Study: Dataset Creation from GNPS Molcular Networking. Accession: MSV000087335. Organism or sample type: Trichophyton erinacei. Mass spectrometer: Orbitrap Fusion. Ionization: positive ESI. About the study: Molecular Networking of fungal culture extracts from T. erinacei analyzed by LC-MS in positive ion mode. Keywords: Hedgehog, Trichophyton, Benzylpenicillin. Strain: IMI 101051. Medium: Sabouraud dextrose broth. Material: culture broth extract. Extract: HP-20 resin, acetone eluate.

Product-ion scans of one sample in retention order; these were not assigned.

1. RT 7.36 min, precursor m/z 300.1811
strong (>30%): 187.034 243.085 254.173 282.153
medium (5-30%): 86.075 171.038 215.036 244.076 255.117 272.099 283.177
weak (<5%): 168.942 226.200 252.961 264.913 272.915 284.030 296.956

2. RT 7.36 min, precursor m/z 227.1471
strong (>30%): 86.057 181.132 199.180 209.097
medium (5-30%): 153.138 182.205
weak (<5%): 68.063 70.081 171.057 200.179 210.026

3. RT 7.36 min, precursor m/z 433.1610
strong (>30%): 369.161 397.221 406.114 415.107 416.085
medium (5-30%): 261.079 289.965 291.063 336.342 346.042 361.198 370.240 379.355 387.135 390.181 398.231 403.169 405.153

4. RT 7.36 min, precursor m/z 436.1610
strong (>30%): 390.147 408.172 417.169 418.136 419.134
medium (5-30%): 293.112 321.161 322.124 337.172 363.247 375.106 376.082 387.300 389.244 391.186 392.158 407.160 409.123

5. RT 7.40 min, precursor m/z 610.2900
strong (>30%): 286.098 343.145
medium (5-30%): 189.084 268.247 287.098 344.143 394.163 404.201 422.224 535.287 592.274
weak (<5%): 212.122 269.194 297.210 423.296 456.126 466.250 554.267

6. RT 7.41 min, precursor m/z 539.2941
strong (>30%): 521.269
medium (5-30%): 238.164 408.267 477.178 495.328 511.287 522.199
weak (<5%): 268.180 272.192 329.103 351.126 410.257 411.180 438.169 478.249 503.304 512.297 523.153

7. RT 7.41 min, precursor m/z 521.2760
strong (>30%): 408.173 477.290 493.250 503.274
medium (5-30%): 268.201 311.137 323.197 351.072 379.254 380.290 390.327 409.050 419.154 434.254 476.249 478.317 494.311 504.388

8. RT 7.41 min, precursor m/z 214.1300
strong (>30%): 168.097
medium (5-30%): 154.075 169.101 170.061 196.064
weak (<5%): 154.993 172.120 186.086 197.008

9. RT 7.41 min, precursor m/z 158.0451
strong (>30%): 143.012
medium (5-30%): 117.116 130.077 131.145 143.945
weak (<5%): 118.039 139.059 140.068 141.024

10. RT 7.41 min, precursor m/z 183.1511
strong (>30%): 86.102 86.994 153.058 154.134 155.144
medium (5-30%): 68.014 70.024 71.018 88.078 156.040
weak (<5%): 68.984 72.105 97.011 97.926 114.128 138.105 165.080 166.109

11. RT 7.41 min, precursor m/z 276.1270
strong (>30%): 120.089 259.135
medium (5-30%): 165.100 248.156
weak (<5%): 103.109 121.157 258.213

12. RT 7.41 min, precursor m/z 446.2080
strong (>30%): 429.256
medium (5-30%): 258.184 401.215 418.227 428.207 430.197
weak (<5%): 276.092 283.039 284.106 299.190 300.110 310.196 315.180 316.171 327.142 334.131 380.134 427.259

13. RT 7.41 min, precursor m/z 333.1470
strong (>30%): 276.169 316.138
medium (5-30%): 258.089 277.040 288.134 298.103 315.161 317.049
weak (<5%): 186.028 232.043 233.001 259.081 270.064 286.036 289.032 299.145 305.086 314.359

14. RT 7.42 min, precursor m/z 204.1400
strong (>30%): 70.020 95.100 159.067 176.087 187.044
medium (5-30%): 78.008 82.075 96.034 120.103 121.057 134.038 135.017 149.057 160.062 160.973 173.926 177.203 186.062

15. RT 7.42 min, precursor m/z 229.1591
strong (>30%): 201.150 211.105 212.108
medium (5-30%): 172.148 183.075 184.101 186.229 187.047 188.028 200.105 202.088 213.209 214.020
weak (<5%): 147.159 158.052 159.137 167.973 182.175

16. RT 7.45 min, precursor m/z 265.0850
strong (>30%): 195.069 211.159 222.107 223.121 235.105 236.099 237.096 247.115
medium (5-30%): 167.105 169.104 193.016 206.076 213.133 219.123 221.149 238.016 246.080 248.097

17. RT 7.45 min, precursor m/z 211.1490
strong (>30%): 169.109 193.107
medium (5-30%): 167.027 170.051 194.066 195.068 205.039 206.162 207.098
weak (<5%): 139.991 147.833 167.982 179.905 182.235 183.930 184.900 200.833 204.061

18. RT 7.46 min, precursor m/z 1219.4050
strong (>30%): 1201.450 1202.424
medium (5-30%): 748.255 1009.330 1072.295 1174.431 1183.462 1184.392 1191.467 1192.380
weak (<5%): 691.137 934.416 991.428 1033.373 1104.302 1122.367 1175.443 1176.418

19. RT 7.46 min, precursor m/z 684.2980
strong (>30%): 666.351 667.265
medium (5-30%): 540.641 618.133 621.249 640.259 648.293 649.195 655.115 656.278 657.215 665.692
weak (<5%): 520.159 549.670 587.931 619.171 620.162 631.069

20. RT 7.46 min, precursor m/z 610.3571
strong (>30%): 536.892 596.332
medium (5-30%): 415.308 424.369 444.070 472.234 505.486 523.173 552.061 561.684 563.217 574.831 580.069 581.648 587.449 589.027 601.422 602.193

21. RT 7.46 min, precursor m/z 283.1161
strong (>30%): 239.009 257.032
medium (5-30%): 195.036 208.042 211.095 223.018 223.967 224.994 236.093 237.084 239.950 240.979 251.058 252.014 263.037 264.064 265.035 279.050

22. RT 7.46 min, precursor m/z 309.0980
strong (>30%): 265.026
medium (5-30%): 237.063 263.121 264.044 265.977 267.076 280.147 281.087 290.214 291.184 292.028
weak (<5%): 166.077 195.053 196.042 235.062 262.114 282.219 283.072

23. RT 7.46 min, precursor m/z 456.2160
strong (>30%): 286.087 341.103 438.185
medium (5-30%): 171.087 266.186 284.052 287.046 342.041 399.207 437.154 439.163
weak (<5%): 173.153 381.118 400.355 420.149 421.183 440.064 446.793

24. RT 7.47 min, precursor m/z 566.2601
strong (>30%): 495.173 505.114 538.288 547.166 548.169 549.152
medium (5-30%): 435.310 491.285 508.105 517.184 518.164 520.156 521.245 530.193 531.232 537.321 539.178 557.409

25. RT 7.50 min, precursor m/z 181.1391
strong (>30%): 86.108 153.115
medium (5-30%): 67.994 70.055 136.087 154.050
weak (<5%): 113.108 123.992 124.994

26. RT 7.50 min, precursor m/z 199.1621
strong (>30%): 86.058 136.110
medium (5-30%): 143.109 153.175 154.162 171.108 181.057
weak (<5%): 67.978 87.042 137.130 172.115 172.983 182.080

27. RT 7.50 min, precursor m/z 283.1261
strong (>30%): 239.095
medium (5-30%): 211.150 223.095 235.051 240.065 247.126 265.082
weak (<5%): 167.082 195.107 212.086 213.086 222.179 224.122 236.109 237.174 248.086 253.108 266.018

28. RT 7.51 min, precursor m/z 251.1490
strong (>30%): 182.091 197.119 220.090 221.079 223.121 233.117
medium (5-30%): 181.159 183.097 195.142 198.072 207.084 208.154 219.122 222.060 224.087 232.154 234.069
weak (<5%): 206.146

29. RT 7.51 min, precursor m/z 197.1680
strong (>30%): 167.034 169.022 192.129
medium (5-30%): 168.053 170.084 179.064 180.078 185.070 190.010 191.134 193.039
weak (<5%): 70.013 71.992 139.995 152.031 170.861 178.144 186.169

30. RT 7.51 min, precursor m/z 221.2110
strong (>30%): 206.124 207.046 217.101 218.122 219.125
medium (5-30%): 164.991 176.076 178.175 181.120 182.113 193.021 194.076 203.022 204.112 214.041 215.084 216.064
weak (<5%): 123.102

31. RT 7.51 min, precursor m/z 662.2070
strong (>30%): 643.142 644.232 645.131
medium (5-30%): 334.147 422.120 514.123 548.272 559.191 563.241 596.160 616.187 625.298 626.238 631.166 632.167 633.206 634.377 653.608

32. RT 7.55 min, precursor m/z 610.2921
strong (>30%): 286.102
medium (5-30%): 189.105 287.075 343.098 344.084 422.179 592.288
weak (<5%): 190.035 268.030 300.015 325.098 394.118 404.187 456.286 496.062 498.349 536.335 593.191

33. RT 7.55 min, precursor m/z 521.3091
strong (>30%): 408.230 419.358 477.280 493.259 494.269 503.226
medium (5-30%): 311.101 323.277 351.130 379.201 391.227 409.096 420.251 434.276 476.213 478.405 492.385 504.142

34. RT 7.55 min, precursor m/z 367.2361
strong (>30%): 339.222
medium (5-30%): 169.174 254.144 268.211 340.192
weak (<5%): 197.124 255.085 292.218

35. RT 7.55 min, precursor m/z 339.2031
strong (>30%): 237.213 254.126 265.198
medium (5-30%): 138.166 169.186 197.144 238.135 242.159
weak (<5%): 143.138 242.892 254.809 266.274 268.150 311.011 322.330

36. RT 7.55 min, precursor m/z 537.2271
strong (>30%): 502.137 509.262 518.279 519.239 520.162
medium (5-30%): 391.286 423.232 466.137 468.134 471.122 472.140 474.289 489.171 492.248 494.338 501.132 506.044 508.144

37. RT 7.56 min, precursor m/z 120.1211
strong (>30%): 93.081 103.113
medium (5-30%): 91.045 103.902
weak (<5%): 76.899 94.039

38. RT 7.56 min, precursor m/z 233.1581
strong (>30%): 86.049 120.122 170.086 188.142
medium (5-30%): 68.054 171.007 173.066 187.175 189.058 203.109 204.112 205.122 215.137 216.058
weak (<5%): 121.100 144.040 162.038 206.100

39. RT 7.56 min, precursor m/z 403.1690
strong (>30%): 244.109 254.132 367.213 385.181
medium (5-30%): 163.054 193.083 241.178 290.182 319.184 337.140 339.186 343.185 349.130 357.175 358.256 375.118 376.155 386.123

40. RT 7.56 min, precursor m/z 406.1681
strong (>30%): 212.126 360.089 377.150 378.170 387.222 388.203
medium (5-30%): 261.061 262.055 262.987 292.057 357.114 359.146 361.119 362.052 369.176 370.457 379.081 389.142

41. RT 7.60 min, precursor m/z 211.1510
strong (>30%): 169.096 193.088 206.064
medium (5-30%): 167.053 170.137 194.069 205.117 207.099
weak (<5%): 95.002 134.072 167.969 182.136 185.033 195.162 195.977 208.170

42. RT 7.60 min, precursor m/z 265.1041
strong (>30%): 195.057 222.123 223.051 235.109 236.081 237.088 247.083
medium (5-30%): 167.117 167.997 169.072 193.043 206.168 211.096 219.166 221.097 224.143 237.918 248.081

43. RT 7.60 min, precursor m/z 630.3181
strong (>30%): 517.220 602.292 612.240
medium (5-30%): 318.156 403.200 415.213 431.209 483.247 502.286 518.304 559.286 585.296 603.216 613.303
weak (<5%): 446.228 528.213 541.251 573.226

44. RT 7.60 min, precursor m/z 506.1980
strong (>30%): 189.093 318.146
medium (5-30%): 171.075 290.158 319.061 336.143 431.134 488.174
weak (<5%): 190.035 261.136 337.083 403.271 431.947 460.145 489.123

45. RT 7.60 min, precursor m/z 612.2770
strong (>30%): 336.097 421.202 449.154 450.125 569.177 584.307 594.278
medium (5-30%): 308.124 337.118 391.187 411.171 422.219 448.287 465.173 499.218 520.183 570.224 595.243

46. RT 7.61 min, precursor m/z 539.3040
strong (>30%): 521.272
medium (5-30%): 238.066 408.250 477.244 511.306 522.281
weak (<5%): 272.196 329.161 351.149 409.267 438.193 465.239 478.238 493.327 494.303 495.249 503.232 512.367

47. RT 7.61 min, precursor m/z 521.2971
strong (>30%): 408.172 477.252 493.247 503.282
medium (5-30%): 238.051 268.118 311.106 323.152 351.153 379.172 391.384 409.144 419.207 476.236 478.342 494.259 504.241
weak (<5%): 380.189

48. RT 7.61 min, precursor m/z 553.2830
strong (>30%): 229.180 286.090 422.198
medium (5-30%): 230.078 268.112 286.996 394.147 404.077 423.223 535.379
weak (<5%): 183.096 325.224 326.237 395.202 399.236 518.176 534.223 536.289

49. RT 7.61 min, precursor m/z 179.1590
strong (>30%): 135.080 161.143
medium (5-30%): 80.103 136.129 137.089 149.065 150.019 151.061 152.132 153.190 162.102
weak (<5%): 81.011 84.054 123.048 134.081 138.125 160.164 165.059

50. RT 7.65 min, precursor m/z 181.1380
strong (>30%): 86.085 153.130
medium (5-30%): 67.975 70.038 136.094
weak (<5%): 113.064 124.140 125.145 164.004

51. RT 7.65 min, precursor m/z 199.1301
strong (>30%): 86.071 136.086
medium (5-30%): 68.038 142.996 153.029 154.047 171.142 181.140
weak (<5%): 79.942 87.047 115.152 137.067 146.039 151.926 155.035 172.040 182.153

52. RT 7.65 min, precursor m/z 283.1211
strong (>30%): 239.109
medium (5-30%): 211.147 223.145 235.113 236.135 240.069 247.103 256.116 265.091
weak (<5%): 167.036 195.106 212.162 228.165 237.121 238.203 248.095 253.073 266.052

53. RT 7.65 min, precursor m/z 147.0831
strong (>30%): 90.988
medium (5-30%): 105.077 119.048 128.097 139.987
weak (<5%): 117.936 138.946

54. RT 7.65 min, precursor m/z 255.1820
strong (>30%): 172.067 225.207 228.191 237.069 238.120
medium (5-30%): 148.065 157.123 169.066 181.153 184.038 187.014 199.037 200.073 208.988 212.115 214.205 219.147 226.167

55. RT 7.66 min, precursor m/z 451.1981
strong (>30%): 352.066 423.186
medium (5-30%): 304.179 324.069 332.106 353.131 387.161 424.093 434.152
weak (<5%): 205.011 247.194 286.118 305.148 325.089 332.979 334.969 380.190 433.243

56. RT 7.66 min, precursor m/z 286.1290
strong (>30%): 116.087 171.088
medium (5-30%): 117.121 143.099 172.154 173.103 189.046 258.053
weak (<5%): 86.106 176.019 183.088 186.816 268.211

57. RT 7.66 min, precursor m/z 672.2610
strong (>30%): 286.091 557.283
medium (5-30%): 287.197 387.064 472.827 499.948 539.149 558.456 601.145 653.184 654.182
weak (<5%): 359.212 420.157 458.263 529.302 574.999 613.117 657.739

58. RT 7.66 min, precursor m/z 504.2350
strong (>30%): 486.176
medium (5-30%): 334.142 339.124 429.193 458.193 476.227 487.254
weak (<5%): 277.123 318.188 335.133 375.180 384.153 391.179 441.175 459.267 477.174 485.457

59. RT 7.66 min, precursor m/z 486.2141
strong (>30%): 339.138 458.187
medium (5-30%): 441.199 459.183
weak (<5%): 282.042 311.203 340.132 384.296 457.457 468.100

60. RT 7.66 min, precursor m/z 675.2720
strong (>30%): 647.312 656.234 657.216
medium (5-30%): 495.181 562.178 576.123 578.227 600.289 606.081 618.308 621.315 627.156 629.193 630.207 631.214 639.098 646.400 658.164

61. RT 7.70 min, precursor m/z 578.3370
strong (>30%): 465.229 534.260 550.276 560.253
medium (5-30%): 311.259 368.193 419.210 421.213 436.297 447.146 466.155 476.184 477.246 521.374 533.288 535.208 551.293 561.255

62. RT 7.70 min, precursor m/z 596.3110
strong (>30%): 578.303
medium (5-30%): 465.216 534.232 560.364 568.327 579.281
weak (<5%): 238.266 386.271 466.203 477.095 495.223 496.369 521.247 535.325 552.257 561.301 569.356 577.609

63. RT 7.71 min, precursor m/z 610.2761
strong (>30%): 286.174 343.158
medium (5-30%): 189.129 287.167 344.232 394.203 422.230 535.229 592.340
weak (<5%): 268.033 297.115 325.207 395.157 423.131 456.367 466.122 591.318 593.297

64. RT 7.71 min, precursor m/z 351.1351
strong (>30%): 197.028 251.104 323.136 333.132 334.089
medium (5-30%): 219.088 236.289 237.043 239.103 252.066 253.203 269.031 291.176 305.097 306.157 306.906 308.052 324.189

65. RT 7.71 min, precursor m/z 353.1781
strong (>30%): 306.121 308.297 309.179 324.092 325.145 334.170 335.153 336.156
medium (5-30%): 177.029 208.135 211.098 252.051 253.054 282.101 307.204 310.038 323.150 326.112

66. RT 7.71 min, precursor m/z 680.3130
strong (>30%): 662.338
medium (5-30%): 453.234 581.293 609.224 652.347 663.351
weak (<5%): 455.157 510.194 524.208 552.175 553.294 563.160 564.169 578.234 582.223 591.369 635.300 653.356

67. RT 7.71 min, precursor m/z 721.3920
strong (>30%): 435.216 453.153 492.260 510.212
medium (5-30%): 269.128 354.162 368.177 408.172 425.259 436.109 454.091 465.298 482.176 493.142 496.200 702.388 703.315 704.354

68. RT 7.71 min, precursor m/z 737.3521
strong (>30%): 719.297 720.305
medium (5-30%): 453.204 512.231 552.244 620.208 638.341 639.330 692.310 709.356 710.345
weak (<5%): 435.188 510.405 549.105 621.352 623.256 662.343 666.388

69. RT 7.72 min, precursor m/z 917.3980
strong (>30%): 383.194 650.273 707.292 802.291 899.369
medium (5-30%): 535.243 553.284 632.277 708.396 774.353
weak (<5%): 286.137 592.261 651.233 745.287 784.272 881.256 898.363 900.372

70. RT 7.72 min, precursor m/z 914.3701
strong (>30%): 399.171 848.275 878.248 879.412 896.278 897.272
medium (5-30%): 585.260 650.474 746.037 770.189 800.395 839.408 849.364 852.986 860.515 871.253 872.351 898.371

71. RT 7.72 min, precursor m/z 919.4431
strong (>30%): 383.198 384.141 650.262 651.296 707.294 708.263 803.297 900.339
medium (5-30%): 535.287 536.248 554.161 633.297 775.329 802.265
weak (<5%): 593.218 632.279 709.298 804.184

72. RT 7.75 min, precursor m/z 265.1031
strong (>30%): 166.976 195.054 219.111 221.059 222.061 223.099 235.048 236.150 237.178 247.153
medium (5-30%): 169.065 193.000 206.063 211.142 220.028 224.173 238.264 248.158

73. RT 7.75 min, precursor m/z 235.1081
strong (>30%): 207.126
medium (5-30%): 137.016 143.128 150.090 167.177 179.048 206.089 208.116 217.176 218.172
weak (<5%): 139.127 149.083 164.794 168.022 172.084 174.784 190.108 205.168

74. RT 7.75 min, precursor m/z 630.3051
strong (>30%): 517.171 602.292 612.283
medium (5-30%): 318.153 403.139 415.231 431.229 499.210 502.294 518.085 557.246 559.247 585.273 586.097 601.464 603.277 613.212
weak (<5%): 528.242
